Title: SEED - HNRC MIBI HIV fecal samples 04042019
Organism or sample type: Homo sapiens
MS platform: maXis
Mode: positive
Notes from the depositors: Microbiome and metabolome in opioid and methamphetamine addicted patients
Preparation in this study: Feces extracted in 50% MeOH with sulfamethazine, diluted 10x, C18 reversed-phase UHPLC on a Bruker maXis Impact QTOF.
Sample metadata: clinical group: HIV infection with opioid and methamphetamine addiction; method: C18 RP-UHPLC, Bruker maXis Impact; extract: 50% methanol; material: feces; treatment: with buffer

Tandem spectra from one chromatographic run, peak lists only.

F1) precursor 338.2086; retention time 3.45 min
89.063 = 627, 129.108 = 219, 133.092 = 405, 136.079 = 560, 144.090 = 236, 145.022 = 352, 148.079 = 541, 164.075 = 999, 166.090 = 605, 167.091 = 230, 177.120 = 366, 182.089 = 500, 189.051 = 500, 191.111 = 228, 194.089 = 280, 201.133 = 314, 205.098 = 252, 233.081 = 699, 251.085 = 222, 277.106 = 413

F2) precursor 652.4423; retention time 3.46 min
87.048 = 70, 89.063 = 657, 131.076 = 61, 133.092 = 999, 134.095 = 74, 175.104 = 41, 177.120 = 452, 178.123 = 41, 221.148 = 107, 265.175 = 56, 309.205 = 38, 635.412 = 204, 636.419 = 32, 652.442 = 110

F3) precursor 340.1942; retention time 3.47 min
84.084 = 799, 89.063 = 763, 129.107 = 393, 133.091 = 999, 177.119 = 829, 189.049 = 397, 287.157 = 349, 323.137 = 388, 340.194 = 380

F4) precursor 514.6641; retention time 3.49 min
72.084 = 265, 84.048 = 719, 84.084 = 458, 86.100 = 999, 101.075 = 779, 120.088 = 126, 129.108 = 617, 143.125 = 177, 159.083 = 178, 171.120 = 252, 197.138 = 319, 197.172 = 177, 199.189 = 116, 203.149 = 693, 214.166 = 225, 227.125 = 153, 227.184 = 116, 244.105 = 172, 286.153 = 311, 313.205 = 194, 322.714 = 116, 344.190 = 257, 356.243 = 122, 364.759 = 305, 365.259 = 270, 378.758 = 234, 379.262 = 173, 421.306 = 228, 435.304 = 200, 463.811 = 149, 485.343 = 224, 500.306 = 126, 500.811 = 117

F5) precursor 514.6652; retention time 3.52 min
72.084 = 245, 84.048 = 659, 84.084 = 365, 86.101 = 999, 101.075 = 377, 112.091 = 84, 129.108 = 545, 143.125 = 109, 171.120 = 109, 173.064 = 107, 196.155 = 103, 197.138 = 282, 197.173 = 131, 203.148 = 393, 214.166 = 121, 225.136 = 90, 227.124 = 91, 228.145 = 95, 244.104 = 189, 286.154 = 161, 308.218 = 96, 313.203 = 130, 322.215 = 117, 356.247 = 110, 364.761 = 304, 365.263 = 173, 370.248 = 83, 378.761 = 151, 385.199 = 87, 390.234 = 174, 421.308 = 175, 421.808 = 128, 435.306 = 163, 435.802 = 88, 512.825 = 127

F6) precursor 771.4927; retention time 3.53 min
72.084 = 81, 84.047 = 87, 86.101 = 117, 101.076 = 98, 129.107 = 98, 197.138 = 157, 203.149 = 180, 214.162 = 88, 225.136 = 115, 228.146 = 188, 313.203 = 206, 331.213 = 125, 521.331 = 300, 521.832 = 125, 522.339 = 84, 542.845 = 80, 556.853 = 334, 557.356 = 266, 557.856 = 129, 592.393 = 79, 592.886 = 86, 606.389 = 178, 606.889 = 224, 607.390 = 90, 614.898 = 103, 656.423 = 95, 670.420 = 370, 670.928 = 309, 671.426 = 177, 701.433 = 86, 726.969 = 203, 727.471 = 129, 727.972 = 96, 756.508 = 90, 763.477 = 86, 771.494 = 999

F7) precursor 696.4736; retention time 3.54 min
86.102 = 31, 87.048 = 75, 89.064 = 578, 90.067 = 57, 120.085 = 35, 129.108 = 116, 131.076 = 85, 133.093 = 999, 134.095 = 80, 136.083 = 42, 159.106 = 36, 175.103 = 50, 177.121 = 429, 178.124 = 55, 221.147 = 113, 222.154 = 45, 265.173 = 51, 309.210 = 44, 679.443 = 252, 680.445 = 47, 681.451 = 35, 696.472 = 101

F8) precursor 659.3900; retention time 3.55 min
70.069 = 123, 84.084 = 64, 86.101 = 79, 120.086 = 189, 129.108 = 139, 131.089 = 95, 147.084 = 101, 157.069 = 238, 157.106 = 86, 159.084 = 127, 171.121 = 76, 175.080 = 275, 185.103 = 67, 199.117 = 80, 215.150 = 70, 226.168 = 277, 228.109 = 356, 229.166 = 999, 230.170 = 122, 243.150 = 75, 246.120 = 186, 268.142 = 119, 286.155 = 83, 288.130 = 60, 313.205 = 75, 315.146 = 103, 325.240 = 86, 333.159 = 138, 376.239 = 83, 472.319 = 110, 473.323 = 61, 493.309 = 90, 493.821 = 115, 511.307 = 102, 559.351 = 109, 610.382 = 90

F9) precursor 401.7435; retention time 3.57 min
69.037 = 403, 78.040 = 210, 83.054 = 263, 84.084 = 263, 85.031 = 220, 86.101 = 381, 87.049 = 585, 89.064 = 999, 95.051 = 212, 99.049 = 843, 108.086 = 392, 111.049 = 631, 113.067 = 212, 129.110 = 510, 130.074 = 269, 133.091 = 771, 155.078 = 524, 159.090 = 274, 175.105 = 220, 177.118 = 424, 199.110 = 212, 217.115 = 303, 238.110 = 301, 261.140 = 210, 287.161 = 454, 303.154 = 631, 305.173 = 505, 331.189 = 403, 347.183 = 808, 349.200 = 945, 375.218 = 666, 391.211 = 500, 393.227 = 728, 399.263 = 260

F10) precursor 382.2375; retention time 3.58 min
84.084 = 215, 87.046 = 194, 89.063 = 999, 110.078 = 292, 120.085 = 198, 133.091 = 678, 144.083 = 442, 177.120 = 488, 233.198 = 152, 305.172 = 263, 380.217 = 150

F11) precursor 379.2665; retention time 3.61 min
73.031 = 184, 86.100 = 119, 87.048 = 197, 89.064 = 999, 102.071 = 148, 103.040 = 83, 117.098 = 95, 120.086 = 249, 124.086 = 183, 131.075 = 100, 133.091 = 874, 136.079 = 120, 146.099 = 142, 177.118 = 605, 183.085 = 129, 277.109 = 103, 301.167 = 88, 359.201 = 114

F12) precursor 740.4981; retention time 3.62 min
70.068 = 53, 84.085 = 34, 86.099 = 37, 89.064 = 743, 90.068 = 40, 117.095 = 48, 120.087 = 63, 129.107 = 68, 131.076 = 65, 133.092 = 999, 134.095 = 52, 136.082 = 44, 173.139 = 40, 175.103 = 118, 177.120 = 499, 183.156 = 35, 187.155 = 38, 197.138 = 36, 203.111 = 31, 211.157 = 39, 215.149 = 32, 221.149 = 98, 229.160 = 52, 235.117 = 34, 263.154 = 41, 302.124 = 37, 309.205 = 52, 353.231 = 54, 397.272 = 35, 456.303 = 35, 723.403 = 34, 723.470 = 229, 724.477 = 130, 738.416 = 40, 738.925 = 32, 740.504 = 235

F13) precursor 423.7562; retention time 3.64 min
69.036 = 409, 70.067 = 222, 73.029 = 307, 86.100 = 254, 87.048 = 260, 89.064 = 999, 110.075 = 403, 111.048 = 488, 120.084 = 263, 129.108 = 672, 133.092 = 637, 136.085 = 286, 177.119 = 312, 191.112 = 365, 261.144 = 283, 262.126 = 263, 301.153 = 278, 303.157 = 383, 305.169 = 403, 347.188 = 698, 349.198 = 617, 375.212 = 304, 391.207 = 549, 393.224 = 447, 394.231 = 251, 419.244 = 356

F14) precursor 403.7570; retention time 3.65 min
73.032 = 123, 80.058 = 120, 87.048 = 123, 89.064 = 885, 102.072 = 116, 120.088 = 56, 124.086 = 130, 129.106 = 68, 133.091 = 999, 134.094 = 108, 144.082 = 174, 155.105 = 81, 166.095 = 82, 174.080 = 42, 177.119 = 512, 178.125 = 43, 191.111 = 54, 196.093 = 45, 199.106 = 57, 221.146 = 175, 233.082 = 98, 240.122 = 58, 261.113 = 156, 277.107 = 120, 287.158 = 50, 309.208 = 50, 347.185 = 53, 381.213 = 59

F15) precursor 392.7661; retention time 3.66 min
73.032 = 216, 80.059 = 87, 84.083 = 48, 86.099 = 96, 87.049 = 113, 89.063 = 999, 102.071 = 116, 120.085 = 472, 124.085 = 239, 131.076 = 68, 133.091 = 946, 136.081 = 62, 144.083 = 68, 177.120 = 291, 221.147 = 53, 233.175 = 124, 234.177 = 50, 259.142 = 56, 391.212 = 71

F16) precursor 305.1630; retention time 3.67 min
122.065 = 103, 124.081 = 77, 136.084 = 67, 137.084 = 62, 138.097 = 76, 146.084 = 51, 150.062 = 72, 164.076 = 85, 174.118 = 73, 180.109 = 53, 189.144 = 53, 200.117 = 264, 202.125 = 83, 214.131 = 128, 217.141 = 337, 218.141 = 51, 228.113 = 109, 232.129 = 56, 242.129 = 127, 243.160 = 116, 245.138 = 999, 246.142 = 101, 259.154 = 125, 287.151 = 301

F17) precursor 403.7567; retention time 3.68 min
80.057 = 68, 86.100 = 96, 87.049 = 69, 89.063 = 999, 90.066 = 152, 102.068 = 86, 103.044 = 68, 110.077 = 101, 120.087 = 105, 129.109 = 86, 131.073 = 65, 133.090 = 868, 134.094 = 66, 144.085 = 130, 157.114 = 62, 175.105 = 66, 177.120 = 351, 189.053 = 81, 218.104 = 89, 221.145 = 88, 233.079 = 82, 381.210 = 113

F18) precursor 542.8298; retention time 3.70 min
84.084 = 175, 86.100 = 178, 89.062 = 557, 95.052 = 176, 99.048 = 161, 111.048 = 314, 113.064 = 149, 120.085 = 165, 129.108 = 322, 133.091 = 999, 137.065 = 118, 155.075 = 190, 159.098 = 246, 171.119 = 132, 173.086 = 207, 177.118 = 338, 195.130 = 125, 199.106 = 164, 201.130 = 114, 217.113 = 408, 229.165 = 184, 239.158 = 139, 243.133 = 329, 261.142 = 460, 305.170 = 560, 331.187 = 125, 349.197 = 655, 371.188 = 140, 393.223 = 591, 394.233 = 133, 435.232 = 131, 437.255 = 460, 481.286 = 141

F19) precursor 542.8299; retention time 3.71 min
84.083 = 176, 87.047 = 159, 89.063 = 865, 90.065 = 129, 111.049 = 295, 120.089 = 159, 129.107 = 264, 130.071 = 163, 131.075 = 136, 133.091 = 999, 136.079 = 295, 137.064 = 130, 155.075 = 184, 159.097 = 126, 166.092 = 200, 171.121 = 132, 173.085 = 237, 177.117 = 447, 195.129 = 243, 199.106 = 198, 201.131 = 150, 217.114 = 198, 233.078 = 160, 243.131 = 201, 261.141 = 264, 283.187 = 136, 287.162 = 126, 305.168 = 241, 349.196 = 430, 350.199 = 132, 375.217 = 137, 393.223 = 477, 394.225 = 136, 415.216 = 130, 437.255 = 604, 481.282 = 262

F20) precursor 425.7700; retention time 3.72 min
80.057 = 78, 87.047 = 55, 89.063 = 885, 90.066 = 40, 102.070 = 126, 110.076 = 151, 120.085 = 300, 124.086 = 80, 133.091 = 999, 134.092 = 67, 144.082 = 173, 155.106 = 56, 166.094 = 129, 175.104 = 65, 177.119 = 590, 178.124 = 54, 191.112 = 655, 192.114 = 44, 199.101 = 47, 221.147 = 163, 233.077 = 37, 235.125 = 36, 253.106 = 43, 277.107 = 46, 284.149 = 46, 299.173 = 49, 301.154 = 301, 302.153 = 57, 306.132 = 57, 324.143 = 133, 375.219 = 55, 403.225 = 70, 409.210 = 50

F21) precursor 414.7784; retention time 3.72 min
73.031 = 140, 80.058 = 97, 86.099 = 69, 87.046 = 104, 89.063 = 999, 90.069 = 43, 102.071 = 178, 107.053 = 45, 110.075 = 44, 111.076 = 78, 124.083 = 140, 131.073 = 115, 133.091 = 916, 136.078 = 39, 143.122 = 62, 146.099 = 41, 155.101 = 43, 157.097 = 41, 159.098 = 101, 177.118 = 263, 178.123 = 48, 188.078 = 88, 241.144 = 56, 270.143 = 41, 287.160 = 42, 293.160 = 46

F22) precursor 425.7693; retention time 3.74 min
70.068 = 83, 73.032 = 45, 84.080 = 50, 86.100 = 123, 87.047 = 90, 89.063 = 799, 90.066 = 54, 102.071 = 64, 110.073 = 165, 112.092 = 42, 120.084 = 401, 124.085 = 139, 129.104 = 48, 131.074 = 61, 133.090 = 999, 134.092 = 74, 136.082 = 78, 144.082 = 206, 146.097 = 55, 148.080 = 40, 155.106 = 87, 166.094 = 97, 177.118 = 410, 178.123 = 48, 191.111 = 296, 192.118 = 45, 221.145 = 125, 235.130 = 41, 240.124 = 47, 245.133 = 41, 301.154 = 172, 324.141 = 43, 419.243 = 54

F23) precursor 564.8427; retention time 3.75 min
86.100 = 234, 87.048 = 113, 89.063 = 687, 95.052 = 100, 110.073 = 111, 111.047 = 156, 120.085 = 233, 133.091 = 999, 134.094 = 153, 136.079 = 143, 137.065 = 145, 155.076 = 187, 159.098 = 209, 166.096 = 92, 173.085 = 190, 177.117 = 297, 195.128 = 244, 199.104 = 109, 217.113 = 314, 239.157 = 184, 261.140 = 369, 283.187 = 145, 287.158 = 135, 305.170 = 428, 327.213 = 99, 349.200 = 418, 375.211 = 129, 393.226 = 741, 394.235 = 96, 419.240 = 145, 437.255 = 509, 438.259 = 145, 461.250 = 118, 477.245 = 111, 481.281 = 273, 521.268 = 162

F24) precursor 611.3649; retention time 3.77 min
142.091 = 40, 166.092 = 44, 180.109 = 29, 289.164 = 43, 307.175 = 48, 343.178 = 40, 344.187 = 92, 345.193 = 683, 346.198 = 133, 470.283 = 866, 471.285 = 281, 472.288 = 47, 486.278 = 604, 487.282 = 177, 488.280 = 30, 608.339 = 26, 609.346 = 59, 611.364 = 999

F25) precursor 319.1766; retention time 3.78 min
106.067 = 67, 107.075 = 32, 124.079 = 44, 132.084 = 59, 134.064 = 199, 135.072 = 76, 136.077 = 43, 148.080 = 999, 149.085 = 110, 166.092 = 744, 167.095 = 72, 176.077 = 206, 177.081 = 33, 194.088 = 494, 195.091 = 62, 231.159 = 32, 259.153 = 50, 273.168 = 34

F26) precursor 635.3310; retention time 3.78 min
229.162 = 31, 301.164 = 35, 329.160 = 155, 330.163 = 46, 343.178 = 999, 344.180 = 278, 345.183 = 41, 466.249 = 51, 467.256 = 69, 510.244 = 48, 511.252 = 50, 633.360 = 334, 635.329 = 239

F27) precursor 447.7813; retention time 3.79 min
73.030 = 70, 80.056 = 153, 86.100 = 213, 87.047 = 151, 87.099 = 82, 89.063 = 973, 90.067 = 74, 102.071 = 164, 120.084 = 127, 122.066 = 68, 124.084 = 140, 126.090 = 68, 129.106 = 128, 130.090 = 98, 131.073 = 128, 133.089 = 999, 134.092 = 129, 140.074 = 68, 143.124 = 89, 144.081 = 287, 155.105 = 112, 166.095 = 355, 171.115 = 101, 177.117 = 557, 191.112 = 136, 221.147 = 81, 233.080 = 70, 240.121 = 120, 284.148 = 85, 351.142 = 142, 353.223 = 75, 391.203 = 90, 425.240 = 80

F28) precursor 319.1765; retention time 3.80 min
83.087 = 54, 106.069 = 117, 107.076 = 55, 108.047 = 55, 108.085 = 66, 110.061 = 39, 120.087 = 70, 124.079 = 121, 126.095 = 50, 132.084 = 63, 134.064 = 289, 135.069 = 95, 136.081 = 138, 148.080 = 999, 149.085 = 108, 150.098 = 72, 166.092 = 739, 167.092 = 51, 176.079 = 245, 177.081 = 62, 194.087 = 617, 195.091 = 57, 198.121 = 56, 211.130 = 88, 216.146 = 40, 231.153 = 40, 259.152 = 88

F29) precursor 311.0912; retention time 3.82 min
92.052 = 193, 108.048 = 383, 109.051 = 32, 127.053 = 44, 141.058 = 45, 154.066 = 117, 155.073 = 68, 156.016 = 416, 156.082 = 999, 157.084 = 80, 173.064 = 94, 218.030 = 93, 230.088 = 36, 245.111 = 110, 311.092 = 183

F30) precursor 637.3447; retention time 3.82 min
343.177 = 361, 344.185 = 999, 345.188 = 214, 469.272 = 190, 470.277 = 59, 512.256 = 134, 513.259 = 45, 637.345 = 396

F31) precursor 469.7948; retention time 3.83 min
73.030 = 36, 87.046 = 34, 89.063 = 413, 102.071 = 62, 124.084 = 51, 133.090 = 499, 134.094 = 42, 144.082 = 120, 156.082 = 40, 166.095 = 56, 177.117 = 275, 221.144 = 66, 271.151 = 37, 285.169 = 68, 343.177 = 175, 344.185 = 999, 345.190 = 173, 468.263 = 108

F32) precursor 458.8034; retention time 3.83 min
80.057 = 117, 84.084 = 62, 86.098 = 42, 87.047 = 189, 89.062 = 999, 102.070 = 277, 103.046 = 33, 111.076 = 32, 120.084 = 66, 124.085 = 186, 129.105 = 44, 132.076 = 33, 133.091 = 967, 134.093 = 89, 144.082 = 121, 146.098 = 92, 155.103 = 65, 166.091 = 48, 177.117 = 412, 188.104 = 31, 191.108 = 59, 221.140 = 44, 261.139 = 37, 287.153 = 30, 305.171 = 44

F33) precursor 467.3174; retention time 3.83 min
87.046 = 36, 89.062 = 350, 102.070 = 88, 110.074 = 69, 120.084 = 41, 124.085 = 56, 133.090 = 380, 134.091 = 31, 144.082 = 55, 146.098 = 32, 155.105 = 54, 156.081 = 82, 177.118 = 252, 221.145 = 51, 271.153 = 36, 272.156 = 34, 285.170 = 36, 343.176 = 132, 344.184 = 999, 345.187 = 138, 346.198 = 32

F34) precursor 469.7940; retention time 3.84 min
89.062 = 358, 90.066 = 31, 103.042 = 32, 110.074 = 47, 124.084 = 45, 133.090 = 361, 144.081 = 79, 156.082 = 87, 166.093 = 38, 177.118 = 143, 221.147 = 53, 265.173 = 30, 271.151 = 62, 285.169 = 101, 343.175 = 162, 344.184 = 999, 345.187 = 247, 468.264 = 81

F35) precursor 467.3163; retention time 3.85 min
73.030 = 31, 84.083 = 43, 86.098 = 48, 89.062 = 236, 102.071 = 54, 110.074 = 166, 129.109 = 46, 131.072 = 48, 133.089 = 269, 136.081 = 36, 144.084 = 73, 146.098 = 33, 156.081 = 76, 177.118 = 119, 221.145 = 35, 285.172 = 108, 286.171 = 35, 343.176 = 329, 344.185 = 999, 345.185 = 347, 346.193 = 51

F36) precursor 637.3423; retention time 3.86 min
89.063 = 54, 111.046 = 38, 120.083 = 88, 129.105 = 65, 133.089 = 58, 173.132 = 33, 235.115 = 37, 271.153 = 34, 343.177 = 323, 344.183 = 739, 345.184 = 131, 469.274 = 82, 470.280 = 45, 512.257 = 60, 513.260 = 41, 633.362 = 68, 633.860 = 834, 634.361 = 999, 634.864 = 253, 635.365 = 86, 637.344 = 246

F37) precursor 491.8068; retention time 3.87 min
73.031 = 48, 80.057 = 59, 84.084 = 30, 87.045 = 72, 89.062 = 618, 90.067 = 39, 102.070 = 93, 120.085 = 35, 124.084 = 97, 129.106 = 34, 131.073 = 70, 133.089 = 999, 134.093 = 88, 144.080 = 278, 146.097 = 33, 155.103 = 73, 166.094 = 100, 175.102 = 48, 177.117 = 463, 178.120 = 60, 188.108 = 30, 221.143 = 144, 265.171 = 32, 287.157 = 31, 435.230 = 36, 481.268 = 30

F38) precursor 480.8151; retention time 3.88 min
73.030 = 50, 80.056 = 128, 86.100 = 30, 87.046 = 115, 89.062 = 877, 102.070 = 100, 110.075 = 48, 120.084 = 69, 122.067 = 33, 124.083 = 189, 129.105 = 43, 131.074 = 47, 133.089 = 999, 134.094 = 53, 136.079 = 44, 144.080 = 67, 146.095 = 33, 155.101 = 100, 156.082 = 56, 159.104 = 34, 166.094 = 56, 175.101 = 46, 177.116 = 314, 178.121 = 47, 188.105 = 32, 215.149 = 36, 221.142 = 90, 233.075 = 31, 261.137 = 30, 277.110 = 33, 359.178 = 34, 393.216 = 40, 435.231 = 30, 479.256 = 176

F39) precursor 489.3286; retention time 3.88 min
73.031 = 39, 87.046 = 79, 89.062 = 583, 90.067 = 30, 102.072 = 72, 124.084 = 146, 129.107 = 36, 131.074 = 80, 133.089 = 999, 144.081 = 198, 146.098 = 38, 155.103 = 64, 166.095 = 120, 177.117 = 489, 221.144 = 107, 331.183 = 31, 345.154 = 66, 391.207 = 40, 469.763 = 32, 479.255 = 31

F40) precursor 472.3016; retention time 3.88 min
126.094 = 47, 133.089 = 33, 152.075 = 31, 166.090 = 184, 178.091 = 34, 180.107 = 67, 285.169 = 71, 303.180 = 34, 344.182 = 56, 345.191 = 999, 346.194 = 206, 347.194 = 38, 470.278 = 413
